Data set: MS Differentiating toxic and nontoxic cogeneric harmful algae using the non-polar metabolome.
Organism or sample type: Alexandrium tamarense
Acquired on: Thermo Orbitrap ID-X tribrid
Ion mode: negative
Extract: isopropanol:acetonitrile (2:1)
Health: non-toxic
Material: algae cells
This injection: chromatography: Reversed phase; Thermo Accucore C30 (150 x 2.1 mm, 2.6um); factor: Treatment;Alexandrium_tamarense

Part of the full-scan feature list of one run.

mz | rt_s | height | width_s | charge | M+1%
510.110 | 59 | 2.2e5 | 6 | - | -
501.196 | 59 | 2.1e5 | 7 | - | -
235.134 | 59 | 1.7e5 | 11 | - | -
719.406 | 59 | 1.6e5 | 9 | - | -
156.981 | 59 | 1.6e5 | 23 | - | -
569.161 | 59 | 1.5e5 | 10 | - | -
677.369 | 59 | 1.4e5 | 11 | - | -
209.118 | 59 | 1.3e5 | 6 | - | -
729.305 | 59 | 1.2e5 | 3 | - | -
543.207 | 59 | 1.2e5 | 10 | - | -
253.145 | 59 | 1.2e5 | 7 | - | -
409.223 | 59 | 1.1e5 | 13 | - | -
311.187 | 59 | 9.4e4 | 8 | - | -
353.197 | 59 | 9.4e4 | 6 | - | -
572.344 | 59 | 4.4e5 | 7 | - | -
632.365 | 59 | 4.3e5 | 11 | 1 | 44
683.429 | 59 | 3.9e5 | 13 | - | -
512.961 | 59 | 3.3e5 | 4 | - | -
589.286 | 59 | 2.8e5 | 12 | - | -
419.208 | 59 | 2.4e5 | 15 | - | -
729.435 | 59 | 2.3e5 | 8 | 1 | 37
415.176 | 59 | 2.1e5 | 8 | - | -
717.169 | 59 | 1.5e5 | 18 | - | -
282.135 | 59 | 1.4e5 | 7 | - | -
740.374 | 59 | 1.2e5 | 13 | - | -
259.002 | 59 | 1.2e5 | 18 | - | -
605.237 | 59 | 1.0e5 | 8 | - | -
285.117 | 59 | 9.8e4 | 7 | - | -
1093.763 | 59 | 9.0e4 | 3 | - | -
359.126 | 60 | 3.9e5 | 7 | - | -
174.956 | 60 | 3.9e5 | 31 | - | -
170.833 | 60 | 2.2e5 | 25 | - | -
640.331 | 60 | 1.7e5 | 5 | - | -
1127.724 | 60 | 1.6e5 | 4 | - | -
361.123 | 60 | 1.3e5 | 10 | - | -
685.426 | 60 | 1.4e5 | 11 | - | -
315.137 | 60 | 9.6e4 | 6 | - | -
437.143 | 61 | 1.8e5 | 7 | - | -
340.140 | 61 | 1.3e5 | 5 | - | -
375.145 | 61 | 1.3e5 | 10 | - | -
